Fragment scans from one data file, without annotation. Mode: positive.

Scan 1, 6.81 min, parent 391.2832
# M/Z	Abund [%]
138.103	10.6
149.020	100.0
150.096	55.7
167.050	49.8
168.027	6.9
259.019	5.6
261.734	53.2
278.850	23.4
279.923	30.0
334.921	7.1
343.042	28.1
345.006	14.0
351.001	10.5
374.118	8.8
375.663	5.4

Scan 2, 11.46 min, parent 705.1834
# M/Z	Abund [%]
543.175	100.0
544.266	25.2

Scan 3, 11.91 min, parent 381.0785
# M/Z	Abund [%]
200.964	72.2
218.994	100.0
260.969	5.8

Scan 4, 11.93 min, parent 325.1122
# M/Z	Abund [%]
144.983	5.2
162.861	14.5
252.929	8.4
258.792	12.9
268.199	13.3
269.280	4.2
270.995	21.2
288.815	100.0
307.148	5.5

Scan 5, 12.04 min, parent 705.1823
# M/Z	Abund [%]
363.187	4.6
381.104	9.3
525.260	22.2
533.290	16.4
543.199	100.0

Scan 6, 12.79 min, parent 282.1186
# M/Z	Abund [%]
150.009	100.0

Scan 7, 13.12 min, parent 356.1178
# M/Z	Abund [%]
176.868	21.3
338.291	27.8
338.930	100.0
347.118	4.6

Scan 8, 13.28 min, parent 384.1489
# M/Z	Abund [%]
118.017	100.0
366.296	4.0

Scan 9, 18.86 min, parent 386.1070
# M/Z	Abund [%]
165.006	13.9
182.042	100.0

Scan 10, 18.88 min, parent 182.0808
# M/Z	Abund [%]
135.971	18.9
165.024	100.0

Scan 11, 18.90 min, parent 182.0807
# M/Z	Abund [%]
135.978	17.5
164.945	100.0

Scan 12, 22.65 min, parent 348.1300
# M/Z	Abund [%]
330.264	100.0

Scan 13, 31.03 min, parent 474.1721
# M/Z	Abund [%]
327.171	100.0
345.132	23.7
456.201	22.7

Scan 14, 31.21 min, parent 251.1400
# M/Z	Abund [%]
233.249	4.4
234.128	100.0

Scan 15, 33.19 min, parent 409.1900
# M/Z	Abund [%]
188.038	19.8
205.065	100.0
390.973	4.2

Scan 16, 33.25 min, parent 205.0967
# M/Z	Abund [%]
188.011	100.0

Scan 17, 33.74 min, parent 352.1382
# M/Z	Abund [%]
308.194	100.0

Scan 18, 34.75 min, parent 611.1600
# M/Z	Abund [%]
473.253	23.9
491.239	6.8
515.211	4.0
527.179	4.9
542.284	9.3
545.032	9.1
575.222	21.7
593.240	100.0

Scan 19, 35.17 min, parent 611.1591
# M/Z	Abund [%]
473.164	35.4
491.115	11.4
515.320	4.7
527.134	11.5
539.261	4.8
545.126	16.9
557.332	8.1
575.246	30.3
593.161	100.0

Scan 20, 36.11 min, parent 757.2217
# M/Z	Abund [%]
409.121	4.5
457.231	37.9
475.125	23.6
511.325	13.1
523.637	6.2
529.147	15.0
541.293	5.6
559.289	31.3
577.271	39.4
619.094	14.3
628.267	19.8
637.210	12.7
682.256	5.9
685.119	4.7
703.088	8.0
721.198	30.7
739.252	100.0

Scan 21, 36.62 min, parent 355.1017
# M/Z	Abund [%]
163.013	100.0

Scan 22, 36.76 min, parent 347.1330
# M/Z	Abund [%]
185.075	100.0
311.224	5.7
329.169	9.8
330.046	4.8
334.746	10.9

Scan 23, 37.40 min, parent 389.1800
# M/Z	Abund [%]
361.255	4.1
371.193	100.0
372.289	72.1

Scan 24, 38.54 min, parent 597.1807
# M/Z	Abund [%]
434.149	8.4
457.959	8.2
459.118	7.9
561.052	63.5
578.169	47.1
579.232	100.0
588.102	4.1

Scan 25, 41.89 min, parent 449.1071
# M/Z	Abund [%]
287.067	100.0

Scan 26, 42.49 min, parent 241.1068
# M/Z	Abund [%]
223.002	100.0

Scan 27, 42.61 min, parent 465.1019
# M/Z	Abund [%]
303.090	100.0
421.309	4.2

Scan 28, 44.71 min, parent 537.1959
# M/Z	Abund [%]
203.044	5.4
232.951	5.2
357.201	31.8
359.231	6.0
375.095	100.0
519.242	6.9

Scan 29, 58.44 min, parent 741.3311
# M/Z	Abund [%]
534.227	100.0
535.286	21.6
562.251	16.4
563.317	4.1

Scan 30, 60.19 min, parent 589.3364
# M/Z	Abund [%]
339.422	6.6
403.325	9.2
439.149	5.3
449.094	16.8
467.458	12.5
484.998	9.3
525.319	5.3
553.167	10.7
560.489	5.8
571.242	100.0
571.979	18.3

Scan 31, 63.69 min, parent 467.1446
# M/Z	Abund [%]
162.944	29.8
197.044	7.3
243.000	15.9
287.117	100.0
301.136	69.5
305.200	13.8
379.693	4.1
431.465	5.7
449.072	25.8

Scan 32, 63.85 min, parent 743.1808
# M/Z	Abund [%]
355.227	9.4
383.247	11.3
506.178	9.0
534.250	34.1
535.214	100.0
536.290	5.1
562.185	6.9
563.232	61.3
581.124	8.3

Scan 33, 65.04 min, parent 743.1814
# M/Z	Abund [%]
355.225	6.0
383.221	5.2
534.367	49.5
535.274	100.0
536.217	6.0
562.414	9.2
563.237	34.5
581.326	10.7

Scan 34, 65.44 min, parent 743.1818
# M/Z	Abund [%]
355.166	7.0
383.192	7.3
534.250	21.3
535.224	100.0
562.431	5.3
563.298	41.0
580.661	4.2
581.300	11.4

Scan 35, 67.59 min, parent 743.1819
# M/Z	Abund [%]
323.174	4.3
355.226	7.5
383.304	6.8
534.306	38.4
535.249	100.0
536.230	5.7
562.279	4.1
563.193	41.3
581.265	16.7

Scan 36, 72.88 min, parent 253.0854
# M/Z	Abund [%]
128.864	1.9
151.011	15.6
151.952	3.1
185.063	0.6
198.113	0.7
225.047	1.2
226.210	1.0
238.111	2.7
239.201	2.0
253.088	100.0

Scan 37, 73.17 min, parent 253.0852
# M/Z	Abund [%]
129.034	9.5
150.978	100.0
152.053	9.4
167.068	10.8
179.135	5.2
182.977	5.5
225.208	20.6
238.101	21.7
253.084	53.7

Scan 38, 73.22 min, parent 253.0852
# M/Z	Abund [%]
128.911	8.1
151.065	100.0
197.207	8.7
211.081	4.5
225.074	8.7
238.174	16.8
239.302	5.1
253.087	69.7

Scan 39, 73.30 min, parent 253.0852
# M/Z	Abund [%]
128.873	1.1
150.956	15.9
152.021	3.7
152.829	0.8
197.083	1.3
225.138	1.1
226.142	1.3
235.195	1.2
238.144	2.4
239.015	1.4
253.083	100.0

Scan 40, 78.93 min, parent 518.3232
# M/Z	Abund [%]
183.966	83.9
500.359	100.0

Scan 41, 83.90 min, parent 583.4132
# M/Z	Abund [%]
221.056	8.9
377.273	4.9
399.397	4.7
425.365	7.3
491.388	100.0
565.571	12.5

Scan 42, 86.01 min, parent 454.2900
# M/Z	Abund [%]
313.360	5.6
351.166	100.0
436.156	12.8

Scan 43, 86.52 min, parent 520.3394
# M/Z	Abund [%]
183.979	81.9
502.408	100.0

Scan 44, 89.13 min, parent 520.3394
# M/Z	Abund [%]
184.084	14.3
502.493	100.0

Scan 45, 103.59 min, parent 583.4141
# M/Z	Abund [%]
209.159	5.7
221.065	15.9
247.159	5.9
283.356	4.7
287.317	6.2
331.365	4.0
349.176	5.2
361.313	4.7
375.217	10.7
379.389	6.0
399.429	4.8
403.478	7.9
425.491	4.8
463.417	5.4
477.499	4.4
489.238	6.8
490.382	21.7
491.420	42.4
509.584	7.8
547.426	16.6
564.570	16.8
565.475	100.0

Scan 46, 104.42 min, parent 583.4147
# M/Z	Abund [%]
281.270	4.2
309.351	6.9
315.289	4.9
335.278	5.9
337.346	4.6
355.371	4.8
377.408	5.0
401.421	4.2
475.461	15.7
487.411	4.8
489.585	4.3
492.373	5.7
493.456	45.7
501.506	5.7
511.518	18.4
515.444	7.0
548.737	5.3
549.600	6.4
557.593	5.2
566.473	34.8
567.497	100.0

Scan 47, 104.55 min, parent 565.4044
# M/Z	Abund [%]
221.131	6.2
301.286	4.7
335.338	5.2
357.190	5.1
358.346	5.3
361.263	5.0
383.411	4.9
386.310	5.3
397.368	4.6
411.408	6.1
413.362	5.9
427.369	6.3
429.476	6.5
445.395	5.7
474.350	12.4
475.487	11.7
493.444	12.6
511.302	19.9
531.464	8.9
535.458	5.0
548.496	24.4
549.507	100.0

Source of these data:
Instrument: LTQ-FT
